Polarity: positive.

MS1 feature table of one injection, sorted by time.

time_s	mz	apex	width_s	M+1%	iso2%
621	102.013	3.5e1	32	-	-
621	184.985	3.9e1	25	-	-
621	111.984	3.3e1	32	-	-
622	354.281	5.4e1	3	-	-
622	337.231	5.4e1	2	-	-
624	337.236	5.5e1	10	-	-
625	354.290	5.4e1	4	-	-
625	182.973	4.2e1	4	-	-
626	141.959	6.1e1	7	-	-
627	102.019	3.2e1	6	-	-
628	139.987	4.2e1	7	-	-
629	354.284	5.6e1	19	23	-
629	381.262	6.0e1	10	-	-
629	341.266	4.3e1	11	-	-
630	158.002	9.5e1	15	-	-
630	149.955	4.6e1	7	-	-
630	154.992	4.6e1	6	-	-
633	139.991	3.6e1	6	-	-
634	390.323	1.1e2	12	-	-
634	141.961	6.8e1	13	-	-
636	154.990	4.7e1	5	-	-
636	135.119	3.9e1	6	-	-
636	184.986	3.5e1	12	-	-
636	102.012	3.4e1	5	-	-
637	139.990	4.1e1	8	-	-
640	100.508	3.7e1	25	-	-
643	149.955	4.5e1	10	-	-
644	184.982	3.2e1	6	-	-
647	354.287	5.3e1	8	-	-
650	154.992	3.9e1	8	-	-
651	354.280	5.8e1	11	-	-
656	184.986	4.3e1	15	-	-
657	139.989	4.3e1	14	-	-
658	186.960	7.7e1	6	-	-
662	141.961	6.7e1	13	-	-
663	151.952	3.5e1	9	-	-
668	128.954	4.7e1	8	-	-
669	128.952	4.5e1	52	-	-
670	184.983	3.9e1	9	-	-
670	154.990	3.6e1	6	-	-
670	101.071	3.3e1	27	-	-
673	141.961	6.3e1	23	-	-
673	186.959	7.2e1	20	-	-
673	184.987	4.8e1	15	-	-
675	149.953	5.9e1	39	-	-
676	154.992	3.3e1	6	-	-
680	154.985	4.5e1	5	-	-
683	139.989	5.8e1	30	-	-
683	111.520	3.6e1	26	-	-
684	182.971	4.0e1	4	-	-
686	149.955	5.4e1	11	-	-
688	130.010	5.7e1	9	-	-
688	184.986	4.9e1	16	-	-
690	149.952	5.1e1	4	-	-
691	139.990	4.7e1	7	-	-
692	335.281	3.9e1	9	-	-
692	101.072	3.4e1	26	-	-
693	130.968	4.1e1	6	-	-
694	149.956	4.9e1	4	-	-
696	335.276	3.4e1	7	-	-
696	111.520	3.5e1	7	-	-
698	130.009	5.6e1	28	-	-
698	182.970	5.2e1	7	-	-
699	154.991	3.7e1	13	-	-
700	149.954	5.4e1	22	-	-
701	141.961	6.3e1	15	-	-
702	572.433	3.7e1	3	41	-
704	440.353	5.6e1	3	-	-
704	186.963	6.6e1	6	-	-
704	335.278	3.8e1	5	-	-
707	572.442	5.6e1	7	-	-
708	410.351	4.9e1	3	-	-
711	141.960	6.0e1	20	-	-
711	154.991	3.5e1	7	-	-
712	379.308	3.9e1	5	-	-
712	182.965	3.8e1	3	-	-
713	440.357	8.4e1	8	-	-
714	186.958	6.2e1	3	-	-
716	379.302	4.3e1	14	-	-
717	182.972	5.1e1	4	-	-
717	101.070	3.3e1	11	-	-
718	396.328	5.4e1	5	-	-
719	401.284	3.5e1	15	-	-
721	366.319	5.3e1	24	-	-
721	380.326	4.1e1	5	-	-
722	186.965	6.0e1	6	-	-
722	111.520	4.5e1	34	-	-
723	616.468	5.3e1	7	-	-
723	423.333	3.2e1	8	-	-
724	542.425	5.5e1	16	-	-
724	184.987	5.1e1	4	-	-
725	335.280	6.8e1	20	-	-
725	529.417	3.6e1	4	-	-
726	573.444	3.3e1	7	-	-
728	335.278	6.3e1	4	-	-
729	379.307	6.2e1	8	-	-
729	423.336	4.4e1	6	-	-
730	401.286	3.3e1	5	-	-
731	616.468	5.4e1	10	-	-
731	182.964	4.8e1	4	-	-
732	572.439	8.9e1	25	-	-
733	380.328	5.0e1	7	-	-
734	498.399	6.3e1	33	-	-
735	542.424	4.8e1	10	-	-
735	401.281	3.4e1	5	-	-
735	141.959	5.3e1	6	-	-
735	467.357	4.3e1	18	-	-
735	401.289	3.7e1	4	-	-
736	485.391	4.2e1	14	-	-
737	410.346	9.2e1	15	-	-
737	396.332	7.4e1	35	-	-
737	454.373	7.3e1	25	-	-
738	335.278	7.7e1	6	-	-
738	366.317	5.4e1	7	-	-
738	277.180	3.3e1	5	-	-
739	423.336	4.6e1	6	-	-
739	335.281	6.0e1	18	-	-
740	454.370	6.3e1	4	-	-
741	141.958	4.4e1	8	-	-
741	542.420	3.3e1	3	-	-
742	277.180	4.2e1	6	-	-
743	151.952	3.7e1	9	-	-
743	153.952	3.2e1	9	-	-
744	158.003	7.4e1	48	-	-
744	184.986	7.0e1	16	-	-
745	498.395	4.4e1	5	-	-
745	205.086	3.5e1	10	-	-
745	165.985	3.3e1	8	-	-
746	410.352	3.6e1	10	-	-
747	440.358	7.4e1	9	-	-
747	484.385	7.3e1	22	-	-
747	101.071	4.3e1	40	-	-
748	143.962	4.2e1	13	-	-
748	335.275	3.8e1	4	-	-
748	572.434	3.8e1	9	-	-
748	154.989	3.5e1	7	-	-
748	423.329	3.2e1	8	-	-
750	410.346	4.1e1	11	-	-
750	205.089	3.8e1	4	-	-
750	153.955	3.2e1	10	-	-
750	115.966	3.9e1	57	-	-
751	440.364	5.7e1	4	-	-
751	396.338	4.4e1	6	-	-
751	141.963	5.7e1	8	-	-
752	454.377	4.2e1	5	-	-
753	600.470	3.9e1	14	34	-
753	556.442	4.3e1	23	-	-
755	182.968	6.4e1	6	-	-
755	335.273	3.9e1	6	-	-
755	182.964	5.5e1	4	-	-
756	186.969	5.3e1	7	-	-
756	113.965	5.0e1	30	-	-
757	512.417	5.0e1	9	-	-
757	498.401	3.7e1	14	-	-
757	572.447	3.3e1	3	-	-
758	600.465	4.1e1	17	-	-
758	468.388	3.4e1	5	-	-
758	440.358	6.7e1	11	-	-
758	454.371	4.2e1	14	29	-
759	205.085	4.7e1	19	22	-
759	151.953	3.4e1	9	-	-
760	153.953	3.9e1	18	-	-
761	143.964	3.3e1	4	-	-
762	140.997	3.8e1	38	-	-
762	223.986	3.6e1	18	-	-
762	301.145	3.4e1	3	-	-
763	468.385	4.7e1	4	-	-
764	186.973	5.7e1	5	-	-
764	528.413	5.1e1	8	-	-
764	468.391	5.0e1	5	-	-
764	396.336	4.1e1	5	-	-
765	335.282	3.8e1	5	-	-
766	556.439	3.9e1	24	-	-
766	279.158	5.6e1	3	-	-
766	301.143	3.3e1	2	-	-
767	113.964	4.4e1	9	-	-
767	528.404	4.2e1	5	-	-
767	141.985	3.5e1	14	-	-
768	141.961	5.1e1	7	-	-
768	454.378	3.9e1	5	-	-
769	396.340	4.3e1	5	-	-
771	512.412	5.1e1	18	38	-
771	528.413	5.1e1	10	-	-
771	151.952	4.0e1	14	-	-
772	184.985	7.9e1	25	-	-
772	410.358	5.0e1	7	-	-
773	440.355	5.4e1	15	-	-
773	154.975	4.5e1	6	-	-
773	103.506	3.6e1	114	-	-
773	394.347	3.4e1	10	-	-
773	484.388	5.3e1	8	-	-
774	396.348	4.8e1	5	-	-
775	141.984	4.4e1	6	-	-
775	410.352	4.5e1	7	-	-
776	158.963	7.0e1	30	-	-
776	113.965	4.8e1	50	-	-
776	130.008	4.2e1	13	-	-
777	182.965	7.7e1	6	-	-
778	498.404	3.5e1	10	-	-
779	165.987	3.2e1	12	-	-
779	408.358	3.5e1	20	-	-
780	600.458	3.3e1	9	-	-
780	484.383	6.2e1	30	-	-
781	396.345	4.6e1	5	-	-
781	424.363	4.2e1	21	-	-
782	151.952	4.0e1	13	-	-
782	394.352	3.5e1	9	-	-
783	154.973	4.5e1	5	-	-
783	410.360	5.1e1	9	-	-
783	153.954	3.8e1	10	-	-
783	130.008	3.5e1	15	-	-
784	528.407	5.7e1	8	-	-
784	614.482	3.6e1	14	-	-
784	366.323	3.5e1	6	-	-
785	570.456	3.3e1	5	-	-
788	440.358	5.0e1	15	-	-
788	154.967	3.8e1	5	-	-
789	454.378	4.2e1	13	-	-
790	182.963	7.3e1	5	-	-
790	141.961	4.7e1	6	-	-
790	528.416	4.5e1	9	-	-
790	572.439	3.4e1	16	-	-
791	165.986	3.6e1	9	-	-
793	149.026	3.7e1	5	-	-
793	422.373	3.5e1	5	-	-
794	410.360	6.4e1	13	-	-
794	223.988	5.0e1	42	-	-
794	151.955	4.0e1	8	-	-
795	154.967	4.7e1	7	-	-
796	528.406	5.2e1	6	-	-
796	468.378	4.2e1	8	-	-
796	335.278	3.5e1	10	-	-
797	546.400	3.3e1	8	-	-
799	484.379	5.4e1	6	-	-
799	110.017	4.5e1	7	-	-
800	614.477	3.4e1	6	-	-
800	184.985	1.1e2	27	-	-
800	182.967	8.8e1	18	-	-
800	158.004	5.8e1	17	-	-
800	396.348	5.4e1	9	-	-
800	526.428	3.7e1	11	41	-
801	186.976	5.5e1	12	-	-
801	408.360	3.7e1	9	-	-
801	424.373	5.0e1	3	-	-
801	482.400	4.1e1	8	-	-
802	454.373	3.5e1	15	-	-
802	153.955	3.5e1	16	-	-
803	154.976	4.7e1	3	-	-
803	572.446	3.5e1	9	-	-
803	702.537	3.4e1	7	-	-
805	526.425	4.4e1	3	-	-
806	484.387	5.8e1	11	-	-
806	424.372	4.7e1	4	-	-
806	440.361	4.9e1	5	-	-
806	556.439	3.4e1	8	-	-
806	639.277	3.2e1	5	-	-
807	223.991	5.7e1	9	-	-
807	151.954	3.9e1	7	-	-
808	165.988	3.7e1	7	-	-
808	572.442	3.3e1	9	-	-
810	186.977	6.3e1	7	-	-
810	528.420	4.8e1	8	-	-
810	158.002	3.9e1	5	-	-
812	141.960	4.7e1	25	-	-
812	658.508	5.0e1	16	-	-
814	396.340	4.2e1	3	-	-
814	366.368	3.4e1	5	-	-
814	614.485	5.3e1	9	-	-
814	528.409	5.1e1	7	-	-
814	436.392	3.5e1	18	-	-
815	151.954	3.7e1	6	-	-
815	410.360	6.1e1	7	-	-
815	454.377	4.0e1	5	-	-
815	335.282	3.5e1	23	-	-
816	165.986	3.5e1	12	-	-
816	424.381	5.4e1	9	41	-
816	498.394	3.5e1	6	-	-
816	153.952	3.5e1	6	-	-
817	422.374	4.2e1	25	-	-
817	425.220	4.7e1	4	-	-
817	158.967	4.5e1	4	-	-
817	396.344	4.4e1	10	-	-
818	158.005	4.2e1	28	-	-
818	408.361	3.5e1	6	-	-
819	403.235	1.2e2	5	26	-
819	425.215	5.2e1	16	-	-
819	526.430	5.1e1	8	-	-
819	512.414	4.4e1	14	-	-
819	458.161	3.6e1	10	-	-
819	403.231	1.1e2	16	27	-
819	329.163	6.0e1	13	-	-
819	434.273	3.6e1	6	-	-
820	484.385	6.8e1	21	-	-
820	158.963	4.4e1	21	-	-
820	468.387	4.1e1	5	-	-
820	528.414	5.3e1	8	-	-
820	639.287	4.2e1	4	-	-
821	570.465	6.5e1	6	-	-
822	448.391	3.4e1	4	-	-
822	380.324	3.5e1	6	-	-
823	410.360	6.4e1	11	-	-
823	151.952	4.1e1	32	-	-
823	498.409	3.8e1	4	-	-
823	154.966	3.4e1	6	-	-
824	143.961	6.3e1	61	-	-
824	182.963	8.9e1	12	-	-
824	448.384	3.7e1	3	-	-
825	482.404	5.5e1	12	-	-
825	878.641	3.7e1	6	-	-
825	394.343	3.2e1	4	-	-
826	408.357	3.6e1	6	-	-
827	498.398	3.6e1	11	-	-
828	440.363	6.3e1	13	-	-
828	747.555	3.7e1	8	-	-
828	182.964	9.4e1	2	-	-
828	450.407	3.3e1	4	-	-
828	423.359	3.2e1	4	-	-
829	834.617	5.7e1	30	-	-
830	424.377	7.4e1	18	-	-
830	570.463	7.7e1	3	-	-
830	512.415	4.9e1	19	-	-
830	615.485	4.1e1	4	-	-
830	394.342	3.8e1	10	-	-
830	791.597	3.5e1	21	-	-
831	556.438	4.1e1	29	-	-
831	703.548	3.7e1	8	-	-
832	448.390	3.5e1	12	-	-
832	570.453	9.0e1	3	-	-
832	790.592	7.8e1	23	-	-
832	438.389	7.5e1	16	-	-
832	223.992	6.2e1	5	-	-
832	396.344	4.2e1	7	-	-
833	702.542	9.9e1	9	-	-
833	186.981	6.7e1	7	-	-
833	468.393	4.9e1	7	-	-
833	615.497	4.1e1	4	-	-
833	747.572	4.3e1	11	-	-
834	452.411	5.9e1	6	-	-
834	141.985	5.8e1	8	-	-
834	153.954	4.0e1	18	-	-
834	396.339	3.8e1	16	-	-
834	716.552	3.6e1	17	-	-
835	422.369	4.4e1	6	-	-
835	141.958	3.9e1	6	-	-
836	570.459	1.1e2	3	38	-
836	496.414	3.4e1	5	-	-
836	702.535	1.1e2	5	-	-
836	746.564	8.6e1	37	-	-
836	102.508	5.7e1	175	-	-
836	165.986	3.6e1	22	-	-
837	424.385	7.1e1	3	-	-
837	140.997	5.8e1	49	-	-
837	154.968	3.8e1	5	-	-
837	280.261	3.6e1	5	-	-
838	702.543	1.1e2	17	-	-
838	366.323	4.2e1	8	-	-
838	380.329	3.3e1	4	-	-
839	182.966	1.1e2	12	-	-
839	101.074	5.8e1	4	-	-
839	422.375	4.6e1	7	-	-
839	572.446	4.2e1	10	-	-
840	570.465	1.1e2	4	-	-
841	394.350	5.2e1	7	-	-
841	540.448	3.6e1	10	-	-
841	476.417	3.5e1	5	-	-
841	528.418	6.9e1	17	-	-
841	468.390	4.2e1	4	-	-
841	584.478	3.4e1	9	47	-
841	540.435	3.3e1	7	-	-
842	424.378	7.3e1	6	-	-
842	440.362	6.4e1	6	-	-
842	703.537	5.2e1	7	-	-
842	498.402	5.0e1	9	-	-
842	452.401	6.1e1	5	-	-
842	448.388	3.5e1	9	-	-
842	380.322	3.5e1	4	-	-
843	149.954	6.8e1	65	-	-
843	615.486	6.1e1	20	-	-
843	158.965	3.5e1	14	-	-
843	340.358	3.3e1	11	-	-
844	465.401	3.9e1	6	-	-
845	410.357	6.7e1	20	-	-
845	571.456	4.8e1	5	-	-
846	452.409	8.4e1	9	-	-
846	790.594	7.8e1	13	-	-
846	436.391	6.1e1	19	-	-
846	243.886	4.2e1	19	-	-
846	186.983	6.7e1	3	-	-
847	440.370	7.2e1	3	-	-
847	443.332	3.5e1	10	-	-
847	450.407	5.1e1	17	-	-
847	422.368	4.1e1	8	-	-
847	439.391	3.9e1	12	-	-
847	151.949	3.8e1	8	-	-
847	377.328	3.8e1	16	-	-
847	145.957	3.2e1	16	-	-
848	141.984	6.7e1	10	-	-
848	540.446	3.7e1	7	-	-
848	703.533	3.6e1	3	-	-
848	496.429	6.0e1	5	-	-
